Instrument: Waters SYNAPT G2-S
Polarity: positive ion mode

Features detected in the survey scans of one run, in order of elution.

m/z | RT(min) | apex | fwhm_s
371.204 | 5.06 | 9.2e2 | 35
158.962 | 5.06 | 8.4e2 | 89
191.941 | 5.06 | 5.0e2 | 36
237.937 | 5.06 | 4.2e2 | 33
282.222 | 5.06 | 3.9e2 | 32
309.082 | 5.06 | 3.6e2 | 16
167.107 | 5.06 | 2.8e2 | 28
203.107 | 5.14 | 3.2e3 | 16
501.099 | 5.14 | 2.9e3 | 21
427.156 | 5.14 | 2.3e3 | 21
209.117 | 5.14 | 2.2e3 | 25
251.164 | 5.14 | 1.3e3 | 28
289.103 | 5.14 | 1.2e3 | 16
181.086 | 5.14 | 9.8e2 | 36
376.186 | 5.14 | 9.5e2 | 28
201.956 | 5.14 | 7.0e2 | 57
239.164 | 5.14 | 6.9e2 | 16
207.111 | 5.14 | 4.8e2 | 21
179.917 | 5.14 | 3.7e2 | 40
137.060 | 5.14 | 3.4e2 | 28
123.117 | 5.14 | 2.5e2 | 36
219.059 | 5.19 | 4.0e3 | 16
205.123 | 5.19 | 4.0e3 | 16
385.146 | 5.19 | 3.2e3 | 16
223.133 | 5.19 | 2.4e3 | 16
512.106 | 5.19 | 1.2e3 | 20
152.986 | 5.19 | 5.6e2 | 32
452.105 | 5.19 | 4.4e2 | 20
337.162 | 5.19 | 4.0e2 | 33
196.976 | 5.19 | 4.0e2 | 28
215.014 | 5.19 | 3.3e2 | 20
185.116 | 5.19 | 2.8e2 | 25
195.912 | 5.27 | 3.4e3 | 56
137.988 | 5.27 | 3.1e3 | 77
409.183 | 5.27 | 2.1e3 | 23
223.908 | 5.27 | 7.8e2 | 43
156.043 | 5.27 | 5.0e2 | 36
116.951 | 5.27 | 3.4e2 | 36
383.132 | 5.33 | 3.8e3 | 16
113.964 | 5.33 | 2.7e3 | 82
190.933 | 5.33 | 2.1e3 | 53
283.166 | 5.33 | 1.8e3 | 15
233.079 | 5.33 | 1.8e3 | 12
268.910 | 5.33 | 1.5e3 | 43
305.148 | 5.33 | 1.3e3 | 20
180.102 | 5.33 | 1.3e3 | 16
151.922 | 5.33 | 1.0e3 | 65
236.939 | 5.33 | 9.3e2 | 36
136.931 | 5.33 | 8.5e2 | 65
208.943 | 5.33 | 8.2e2 | 56
167.917 | 5.33 | 7.7e2 | 56
245.895 | 5.33 | 7.2e2 | 43
250.899 | 5.33 | 4.5e2 | 32
110.009 | 5.33 | 3.8e2 | 40
425.174 | 5.33 | 3.7e2 | 28
235.170 | 5.39 | 2.3e3 | 20
126.971 | 5.39 | 1.0e3 | 109
218.928 | 5.39 | 9.8e2 | 61
149.060 | 5.39 | 7.2e2 | 23
182.058 | 5.39 | 5.5e2 | 73
445.136 | 5.39 | 4.9e2 | 49
192.949 | 5.39 | 4.1e2 | 43
179.064 | 5.39 | 3.0e2 | 36
243.099 | 5.47 | 3.9e3 | 32
159.957 | 5.47 | 8.4e2 | 72
223.906 | 5.47 | 7.8e2 | 25
142.966 | 5.47 | 7.6e2 | 85
112.956 | 5.47 | 7.5e2 | 106
209.928 | 5.47 | 6.0e2 | 43
117.960 | 5.47 | 2.7e2 | 15
331.208 | 5.53 | 7.8e2 | 13
130.966 | 5.53 | 7.2e2 | 65
173.078 | 5.53 | 5.3e2 | 65
835.269 | 5.61 | 4.2e3 | 13
497.141 | 5.61 | 3.3e3 | 24
213.127 | 5.61 | 2.8e3 | 20
137.096 | 5.61 | 1.9e3 | 20
331.063 | 5.61 | 1.5e3 | 17
459.102 | 5.61 | 1.3e3 | 25
316.212 | 5.61 | 1.3e3 | 20
114.971 | 5.61 | 6.0e2 | 60
167.086 | 5.61 | 5.0e2 | 20
265.122 | 5.66 | 4.8e3 | 17
377.090 | 5.66 | 4.6e3 | 17
210.054 | 5.66 | 4.2e3 | 17
171.117 | 5.66 | 4.2e3 | 17
271.132 | 5.66 | 4.1e3 | 17
452.075 | 5.66 | 3.6e3 | 17
359.079 | 5.66 | 3.4e3 | 13
172.976 | 5.66 | 3.2e3 | 20
309.111 | 5.66 | 2.6e3 | 12
225.128 | 5.66 | 2.3e3 | 25
219.058 | 5.66 | 1.6e3 | 17
409.021 | 5.66 | 1.5e3 | 25
455.082 | 5.66 | 1.4e3 | 20
126.948 | 5.66 | 1.1e3 | 17
167.974 | 5.66 | 1.1e3 | 17
425.118 | 5.66 | 1.0e3 | 21
110.975 | 5.66 | 5.2e2 | 17
409.181 | 5.74 | 3.6e3 | 37
345.187 | 5.74 | 2.4e3 | 20
410.150 | 5.74 | 1.2e3 | 17
290.175 | 5.80 | 3.8e3 | 24
373.146 | 5.80 | 2.7e3 | 29
211.132 | 5.80 | 1.5e3 | 42
125.096 | 5.86 | 4.7e3 | 16
486.232 | 5.86 | 3.7e3 | 17
289.141 | 5.86 | 2.2e3 | 32
415.157 | 5.86 | 1.3e3 | 24
201.128 | 5.94 | 4.6e3 | 37
269.135 | 5.94 | 4.3e3 | 20
135.081 | 5.94 | 4.3e3 | 20
169.101 | 5.94 | 4.0e3 | 20
473.198 | 5.94 | 3.5e3 | 17
155.086 | 5.94 | 3.0e3 | 17
395.239 | 5.94 | 1.8e3 | 24
113.940 | 5.94 | 6.2e2 | 37
441.208 | 6.00 | 3.2e3 | 45
295.116 | 6.00 | 2.9e3 | 24
393.190 | 6.00 | 1.9e3 | 17
427.131 | 6.00 | 1.8e3 | 13
239.126 | 6.00 | 1.6e3 | 24
137.060 | 6.00 | 1.5e3 | 20
291.157 | 6.00 | 1.3e3 | 22
232.996 | 6.00 | 1.2e3 | 37
151.075 | 6.08 | 4.6e3 | 12
499.214 | 6.08 | 3.3e3 | 33
427.156 | 6.08 | 2.8e3 | 25
115.965 | 6.08 | 9.6e2 | 37
171.149 | 6.08 | 7.1e2 | 111
263.088 | 6.14 | 3.6e3 | 29
221.153 | 6.14 | 3.6e3 | 67
114.066 | 6.14 | 1.7e3 | 41
147.117 | 6.23 | 4.8e3 | 80
203.107 | 6.23 | 4.1e3 | 21
144.102 | 6.23 | 3.9e3 | 63
572.302 | 6.23 | 3.5e3 | 17
307.162 | 6.23 | 3.1e3 | 29
221.117 | 6.23 | 3.0e3 | 24
324.180 | 6.23 | 2.8e3 | 25
441.113 | 6.23 | 2.1e3 | 41
311.181 | 6.23 | 1.3e3 | 33
163.148 | 6.29 | 3.7e3 | 24
247.094 | 6.29 | 3.6e3 | 29
363.179 | 6.29 | 3.2e3 | 45
233.153 | 6.29 | 3.1e3 | 62
179.107 | 6.29 | 2.7e3 | 24
161.096 | 6.29 | 2.5e3 | 46
239.164 | 6.29 | 2.4e3 | 41
309.167 | 6.29 | 2.4e3 | 50
235.095 | 6.29 | 1.5e3 | 38
325.199 | 6.29 | 1.3e3 | 34
379.173 | 6.29 | 1.0e3 | 33
123.081 | 6.29 | 1.0e3 | 41
185.132 | 6.35 | 4.2e3 | 16
491.265 | 6.35 | 4.0e3 | 29
223.133 | 6.35 | 3.8e3 | 29
297.182 | 6.35 | 3.8e3 | 26
217.122 | 6.35 | 3.4e3 | 16
471.218 | 6.35 | 2.9e3 | 24
323.183 | 6.35 | 2.7e3 | 70
149.133 | 6.35 | 2.6e3 | 75
142.077 | 6.35 | 2.6e3 | 29
527.245 | 6.35 | 2.4e3 | 29
165.070 | 6.35 | 2.2e3 | 41
225.164 | 6.35 | 2.2e3 | 12
197.133 | 6.35 | 2.1e3 | 75
239.163 | 6.35 | 1.9e3 | 84
227.143 | 6.35 | 1.9e3 | 29
211.148 | 6.35 | 1.8e3 | 79
161.060 | 6.35 | 1.8e3 | 24
195.117 | 6.35 | 1.6e3 | 46
275.200 | 6.35 | 1.2e3 | 75
167.107 | 6.43 | 4.7e3 | 38
371.258 | 6.43 | 4.3e3 | 21
151.112 | 6.43 | 4.2e3 | 38
171.117 | 6.43 | 3.4e3 | 34
167.085 | 6.43 | 2.6e3 | 41
337.252 | 6.49 | 4.5e3 | 21
201.055 | 6.49 | 3.1e3 | 33
393.224 | 6.49 | 3.1e3 | 67
499.247 | 6.49 | 2.8e3 | 17
441.172 | 6.49 | 2.4e3 | 26
351.214 | 6.49 | 2.4e3 | 38
189.127 | 6.49 | 1.5e3 | 80
367.208 | 6.49 | 1.5e3 | 62
497.234 | 6.49 | 1.4e3 | 24
229.158 | 6.49 | 1.3e3 | 75
322.200 | 6.49 | 1.3e3 | 33
352.214 | 6.49 | 1.2e3 | 29
507.253 | 6.49 | 1.1e3 | 38
307.152 | 6.49 | 1.0e3 | 67
267.175 | 6.49 | 9.5e2 | 43
427.193 | 6.57 | 4.3e3 | 29
411.235 | 6.57 | 3.8e3 | 24
481.203 | 6.57 | 3.8e3 | 33
197.081 | 6.57 | 3.8e3 | 29
360.184 | 6.57 | 2.9e3 | 29
175.148 | 6.57 | 2.2e3 | 83
301.142 | 6.57 | 2.1e3 | 29
